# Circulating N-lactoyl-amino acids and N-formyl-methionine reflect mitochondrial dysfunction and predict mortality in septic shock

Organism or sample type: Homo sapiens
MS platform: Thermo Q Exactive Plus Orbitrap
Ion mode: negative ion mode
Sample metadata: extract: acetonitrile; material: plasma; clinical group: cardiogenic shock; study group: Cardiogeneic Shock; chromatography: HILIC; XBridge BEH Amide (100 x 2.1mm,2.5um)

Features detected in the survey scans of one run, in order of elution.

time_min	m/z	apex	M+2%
1.67	493.282	9.3e4	-
1.67	263.129	7.5e4	-
1.67	247.083	6.3e4	-
1.67	328.232	6.2e4	-
1.67	406.224	6.2e4	-
1.67	197.082	3.2e4	-
1.69	141.092	6.9e5	-
1.69	626.347	4.1e5	-
1.69	309.078	2.9e5	-
1.69	336.160	1.4e5	-
1.69	819.552	1.0e5	-
1.69	869.675	9.6e4	-
1.69	628.362	8.9e4	-
1.69	110.976	7.7e4	-
1.69	226.018	7.3e4	-
1.69	253.135	7.1e4	-
1.69	281.101	7.0e4	-
1.69	600.285	6.9e4	-
1.69	481.281	6.4e4	-
1.69	150.002	4.0e4	-
1.69	224.804	2.7e4	-
1.69	127.040	2.2e4	-
1.71	372.073	3.0e5	-
1.71	563.347	2.1e5	-
1.71	585.332	1.6e5	-
1.71	565.363	1.5e5	-
1.71	299.639	8.4e4	-
1.71	297.125	7.4e4	-
1.71	329.191	5.2e4	-
1.71	585.353	4.9e4	-
1.71	128.045	2.8e4	-
1.73	449.255	6.7e5	-
1.73	110.958	5.2e5	-
1.73	561.331	2.4e5	-
1.73	526.296	2.3e5	-
1.73	512.250	1.7e5	-
1.73	581.321	1.5e5	-
1.73	177.041	1.3e5	-
1.73	583.337	1.3e5	-
1.73	568.362	6.7e4	-
1.73	399.132	4.6e4	-
1.73	504.310	4.4e4	-
1.73	648.389	3.7e4	-
1.75	537.331	7.0e5	-
1.75	557.321	4.7e5	-
1.75	480.310	3.9e5	-
1.75	328.162	3.6e5	-
1.75	556.326	2.0e5	-
1.75	624.389	1.0e5	-
1.75	821.567	8.2e4	-
1.75	540.331	7.9e4	-
1.75	502.294	4.1e4	-
1.75	843.551	3.0e4	-
1.75	847.583	2.8e4	-
1.75	143.035	2.4e4	-
1.77	255.631	2.4e5	-
1.77	552.331	7.3e4	-
1.77	112.954	6.1e4	-
1.77	249.059	5.6e4	-
1.77	169.018	5.6e4	-
1.77	440.193	4.4e4	-
1.79	83.025	6.1e5	-
1.79	478.294	4.9e5	-
1.79	162.940	8.1e4	-
1.79	161.914	6.8e4	-
1.79	143.991	3.2e4	-
1.79	129.067	2.7e4	-
1.79	398.124	2.3e4	-
1.81	476.278	6.5e5	-
1.81	263.023	2.8e5	-
1.81	211.059	2.2e5	-
1.81	129.104	1.7e5	-
1.81	394.056	1.1e5	-
1.81	161.025	8.7e4	-
1.81	214.033	8.3e4	-
1.81	166.015	5.1e4	-
1.81	191.056	4.2e4	-
1.81	89.013	4.1e4	-
1.81	257.070	4.0e4	-
1.81	101.981	3.8e4	-
1.81	764.556	3.8e4	-
1.81	143.021	2.3e4	-
1.83	452.279	2.5e5	-
1.83	95.025	2.4e5	-
1.83	142.095	6.1e4	-
1.83	92.026	5.2e4	-
1.83	202.087	4.7e4	-
1.83	200.093	4.6e4	-
1.83	171.986	4.0e4	-
1.83	87.006	3.9e4	-
1.83	108.022	3.5e4	-
1.83	742.551	3.4e4	-
1.83	87.036	2.5e4	-
1.83	331.192	2.5e4	-
1.85	389.044	3.4e5	35
1.85	153.019	3.3e5	-
1.85	164.035	2.4e5	-
1.85	759.566	2.3e5	-
1.85	88.012	2.1e5	-
1.85	885.550	2.0e5	-
1.85	129.031	9.0e4	-
1.85	152.012	7.9e4	-
1.85	300.131	7.5e4	-
1.85	233.064	6.1e4	-
1.85	169.048	5.2e4	-
1.85	209.082	5.1e4	-
1.85	468.095	4.8e4	-
1.85	87.012	4.2e4	-
1.85	355.063	3.8e4	-
1.85	223.065	3.5e4	-
1.85	255.081	2.8e4	-
1.85	747.565	2.8e4	-
1.85	140.035	2.7e4	-
1.85	243.992	2.5e4	-
1.85	313.079	2.3e4	-
1.87	117.030	3.5e5	-
1.87	216.078	8.2e4	-
1.87	331.061	7.1e4	-
1.87	172.088	6.5e4	-
1.87	268.998	4.2e4	-
1.87	109.030	3.8e4	-
1.87	439.375	3.1e4	-
1.87	186.122	2.1e4	-
1.89	171.103	2.1e5	-
1.89	113.097	2.1e5	-
1.89	170.068	1.4e5	-
1.89	130.066	8.0e4	-
1.89	427.270	7.9e4	-
1.89	80.965	7.3e4	-
1.89	124.052	7.0e4	-
1.89	600.285	4.7e4	-
1.89	251.202	3.1e4	-
1.89	328.232	2.7e4	-
1.91	471.198	3.8e5	-
1.91	142.062	3.3e5	-
1.91	438.137	1.4e5	-
1.91	488.160	6.3e4	-
1.91	114.999	5.9e4	-
1.91	286.116	5.6e4	-
1.91	211.084	4.9e4	-
1.91	197.118	4.7e4	-
1.91	140.969	3.8e4	-
1.91	133.051	3.7e4	-
1.91	685.229	3.2e4	-
1.91	169.087	3.0e4	-
1.91	367.037	2.8e4	-
1.91	301.086	2.5e4	-
1.91	213.017	2.5e4	-
1.91	222.992	2.5e4	-
1.93	112.052	1.9e5	-
1.93	115.044	6.3e4	-
1.93	78.594	6.2e4	-
1.93	83.037	5.0e4	-
1.93	707.238	3.6e4	-
1.93	222.040	2.8e4	-
1.93	171.066	2.5e4	-
1.93	189.113	2.4e4	-
1.93	197.093	2.4e4	-
1.95	254.982	4.8e5	-
1.95	149.061	2.3e5	-
1.95	115.036	7.4e4	-
1.95	115.081	6.3e4	-
1.95	221.039	4.2e4	-
1.95	239.093	3.2e4	-
1.95	157.062	2.7e4	-
1.97	208.062	1.2e5	-
1.97	197.043	1.1e5	-
1.97	172.958	1.0e5	-
1.97	411.120	5.3e4	-
1.97	453.086	5.2e4	-
1.97	524.237	4.9e4	-
1.97	250.109	3.4e4	-
1.97	261.088	3.4e4	-
1.97	132.868	2.8e4	-
1.97	517.287	2.1e4	-
1.99	188.072	1.9e5	-
1.99	168.053	1.7e5	-
1.99	391.286	1.5e5	-
1.99	127.076	1.4e5	-
1.99	160.040	1.3e5	-
1.99	99.009	8.8e4	-
1.99	122.036	7.5e4	-
1.99	183.066	7.3e4	-
1.99	457.172	7.2e4	-
1.99	729.311	6.5e4	-
1.99	375.144	6.4e4	-
1.99	447.206	6.2e4	-
1.99	540.231	5.2e4	-
1.99	223.055	4.7e4	-
1.99	155.033	4.7e4	-
1.99	78.706	4.6e4	-
1.99	491.191	3.9e4	-
1.99	145.041	3.8e4	-
1.99	96.970	3.5e4	-
1.99	473.261	3.5e4	-
1.99	451.138	3.4e4	-
1.99	167.071	3.2e4	-
1.99	283.076	3.2e4	-
1.99	453.117	2.9e4	-
2.01	80.917	3.7e5	-
2.01	179.035	3.5e5	-
2.01	78.919	3.3e5	-
2.01	140.047	1.2e5	-
2.01	271.094	9.9e4	-
2.01	201.113	8.0e4	-
2.01	227.129	7.2e4	-
2.01	221.067	7.0e4	-
2.01	265.075	6.0e4	-
2.01	252.070	5.7e4	-
2.01	171.056	5.6e4	-
2.01	136.991	5.2e4	-
2.01	354.187	5.1e4	-
2.01	92.051	3.8e4	-
2.01	284.100	3.0e4	-
2.01	451.307	2.6e4	-
2.03	163.051	8.4e4	-
2.03	481.073	7.6e4	-
2.03	123.057	3.9e4	-
2.03	200.129	3.4e4	-
2.03	329.650	2.9e4	-
2.03	176.984	2.6e4	-
2.05	151.040	1.8e5	-
2.05	647.428	1.2e5	-
2.05	147.045	1.0e5	-
2.05	432.994	8.6e4	-
2.05	434.992	8.0e4	-
2.05	187.098	4.4e4	-
2.05	429.235	4.0e4	-
2.05	254.073	2.9e4	-
2.05	439.181	2.9e4	-
2.05	167.852	2.7e4	-
2.05	126.020	2.7e4	-
2.05	204.124	2.6e4	-
2.05	130.051	2.6e4	-
2.05	166.994	2.3e4	-
2.07	156.991	3.2e5	-
2.07	885.550	1.5e5	-
2.07	267.988	9.4e4	-
2.07	224.763	6.3e4	-
2.07	125.036	5.4e4	-
2.07	119.050	4.3e4	-
2.07	118.911	4.2e4	-
2.07	630.412	3.0e4	-
2.09	300.200	5.2e4	-
2.09	120.057	3.0e4	-
2.09	419.038	2.7e4	-
2.09	167.035	2.6e4	-
2.09	107.025	2.4e4	-
2.09	139.051	2.3e4	-
2.11	265.990	9.1e4	-
2.11	222.765	7.9e4	-
2.11	210.104	6.8e4	-
2.11	178.848	5.1e4	-
2.11	249.977	4.5e4	-
2.11	161.009	4.3e4	-
2.11	152.043	2.5e4	-
2.13	115.004	3.8e5	-
2.13	145.087	1.9e5	-
2.13	198.799	1.1e5	-
2.13	177.870	9.1e4	-
2.13	80.920	8.3e4	-
2.13	243.766	5.1e4	-
2.13	160.922	5.0e4	-
2.13	247.979	4.2e4	-
2.13	88.041	3.5e4	-
2.13	622.252	2.8e4	-
2.15	180.827	3.9e5	-
2.15	184.823	3.5e5	-
2.15	405.265	2.6e5	-
2.15	160.843	1.7e5	-
2.15	189.004	1.6e5	-
2.15	336.160	1.5e5	-
2.15	71.014	1.5e5	-
2.15	435.117	1.5e5	-
2.15	581.366	1.3e5	-
2.15	353.190	1.1e5	-
2.15	181.842	1.0e5	-
2.15	179.844	1.0e5	-
2.15	583.382	9.6e4	-
2.15	162.841	7.8e4	-
2.15	158.845	7.0e4	-
2.15	196.801	6.4e4	-
2.15	648.432	5.6e4	-
2.15	353.197	5.4e4	-
2.15	598.251	5.3e4	-
2.15	179.868	5.2e4	-
2.15	207.051	4.7e4	-
2.15	270.929	4.6e4	-
2.15	175.872	4.6e4	-
2.15	284.733	4.3e4	-
2.15	169.850	4.3e4	-
2.15	861.550	4.1e4	-
2.15	245.764	4.1e4	-
2.15	108.274	3.9e4	-
2.15	602.265	3.8e4	-
2.15	186.077	3.8e4	-
2.15	441.250	3.5e4	-
2.15	241.768	2.9e4	-
2.15	268.931	2.8e4	-
2.15	248.079	2.7e4	-
2.15	77.015	2.6e4	-
2.17	72.993	4.8e5	-
2.17	602.347	2.8e5	13
2.17	574.252	1.9e5	81
2.17	579.350	1.9e5	-
2.17	435.054	1.2e5	-
2.17	435.061	1.0e5	-
2.17	337.005	9.3e4	-
2.17	131.071	8.9e4	-
2.17	411.057	6.7e4	-
2.17	78.896	5.7e4	-
2.17	585.331	4.8e4	-
2.17	220.767	4.7e4	-
2.17	117.046	4.6e4	-
2.17	162.920	4.4e4	-
2.17	286.732	4.4e4	-
2.17	233.155	3.9e4	-
2.17	120.909	3.8e4	-
2.17	108.773	3.8e4	-
2.17	218.896	3.6e4	-
2.17	416.022	3.5e4	-
2.17	102.010	3.4e4	-
2.17	435.134	3.2e4	-
2.17	158.989	3.1e4	-
2.17	568.363	2.8e4	-
2.17	481.281	2.7e4	-
2.17	289.121	2.7e4	-
2.17	532.950	2.5e4	-
2.19	100.004	2.8e5	-
2.19	127.040	1.1e5	-
2.19	78.921	7.3e4	-
2.19	78.942	6.4e4	-
2.19	134.047	6.3e4	-
2.19	200.797	5.9e4	-
2.19	434.782	4.5e4	-
2.19	529.180	4.1e4	-
2.19	255.621	4.1e4	-
2.19	600.269	3.5e4	-
2.19	139.040	3.3e4	-
2.19	343.086	3.2e4	-
2.19	628.361	3.0e4	-
2.19	473.041	2.8e4	-
2.19	176.905	2.5e4	-
2.19	353.113	2.5e4	-
2.21	257.078	1.7e5	-
2.21	626.347	1.1e5	-
2.21	353.384	1.1e5	-
2.21	339.002	1.0e5	-
2.21	140.986	8.2e4	-
2.21	510.253	6.0e4	-
2.21	433.391	5.2e4	-
2.21	335.152	4.0e4	-
2.21	604.281	3.5e4	-
2.21	259.109	3.1e4	-
2.21	78.922	2.8e4	-
2.21	112.023	2.7e4	-
2.21	624.250	2.7e4	-
2.21	303.681	2.7e4	-
2.21	471.043	2.4e4	-
2.23	580.363	4.7e5	-
2.23	151.051	4.4e5	-
2.23	582.378	3.1e5	-
2.23	92.035	2.8e5	-
2.23	457.067	1.6e5	-
2.23	455.069	1.4e5	-
2.23	451.080	1.4e5	-
2.23	449.082	1.3e5	-
2.23	433.112	1.3e5	-
2.23	353.132	9.5e4	-
2.23	563.347	7.7e4	-
2.23	336.662	7.5e4	-
2.23	80.893	5.8e4	-
2.23	176.850	5.4e4	-
2.23	432.792	5.3e4	-
2.23	600.249	5.0e4	-
2.23	531.179	4.8e4	-
2.23	177.122	3.4e4	-
2.23	136.877	3.3e4	-
2.23	534.947	3.2e4	-
2.23	864.576	3.1e4	-
2.25	449.255	3.9e5	-
2.25	353.184	2.5e5	-
2.25	132.075	1.8e5	-
2.25	353.179	1.8e5	-
2.25	352.940	1.3e5	-
2.25	106.044	7.9e4	-
2.25	104.026	5.3e4	-
2.25	565.363	4.4e4	-
2.25	295.808	3.4e4	-
2.25	132.020	3.2e4	-
2.25	115.015	3.2e4	-
2.25	100.991	2.4e4	-
2.27	111.020	4.5e5	-
2.27	211.073	2.2e5	-
2.27	195.066	8.4e4	-
2.27	848.493	8.1e4	-
2.27	113.061	6.6e4	-
2.27	413.054	4.6e4	-
2.27	527.298	4.1e4	-
2.27	297.952	3.2e4	-
